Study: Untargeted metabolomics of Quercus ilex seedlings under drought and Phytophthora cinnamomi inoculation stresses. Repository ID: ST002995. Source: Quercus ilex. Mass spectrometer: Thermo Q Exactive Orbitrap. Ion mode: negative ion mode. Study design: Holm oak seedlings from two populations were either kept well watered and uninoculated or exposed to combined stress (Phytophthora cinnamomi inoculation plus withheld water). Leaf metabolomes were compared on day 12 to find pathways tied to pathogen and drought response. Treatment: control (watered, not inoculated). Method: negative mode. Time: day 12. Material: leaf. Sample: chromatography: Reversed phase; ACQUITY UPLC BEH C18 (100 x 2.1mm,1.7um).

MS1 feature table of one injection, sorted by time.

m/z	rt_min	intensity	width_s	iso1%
173.0817	5.97	1.2e6	4	-
645.1769	5.97	8.5e5	5	48
629.1611	5.97	8.1e5	3	-
674.2558	5.97	6.2e5	3	-
598.2221	5.97	5.3e5	7	-
467.1200	5.97	5.0e5	3	-
473.1650	5.99	1.4e6	10	24
647.2341	5.99	1.1e6	3	-
743.1069	5.99	9.9e5	3	-
697.0797	5.99	7.5e5	3	-
445.1482	5.99	7.2e5	3	-
959.4117	5.99	7.0e5	4	-
597.1828	5.99	6.8e5	10	35
483.1502	5.99	6.6e5	6	-
291.1811	5.99	6.5e5	4	-
749.2869	5.99	6.2e5	3	-
633.2547	5.99	5.5e5	4	-
593.2082	6.00	4.2e6	3	25
713.0964	6.00	2.0e6	3	35
440.2374	6.00	2.0e6	4	-
136.9912	6.00	1.7e6	4	-
635.1953	6.00	1.5e6	6	31
331.1395	6.00	1.3e6	4	22
661.1951	6.00	1.2e6	4	24
547.0703	6.00	1.2e6	3	-
431.0614	6.00	7.1e5	3	-
501.0647	6.00	6.7e5	3	-
597.0881	6.00	6.5e5	4	-
621.0859	6.00	5.8e5	3	-
272.9992	6.00	5.4e5	4	-
603.2444	6.01	4.3e6	4	37
372.2500	6.01	2.7e6	3	21
589.2291	6.01	2.1e6	7	33
525.1604	6.01	9.7e5	5	-
649.2499	6.01	8.3e5	4	35
475.1821	6.01	7.7e5	9	-
361.1501	6.03	3.1e6	5	16
467.1769	6.03	3.0e6	3	27
597.2761	6.03	2.7e6	5	30
110.9757	6.03	2.2e6	7	-
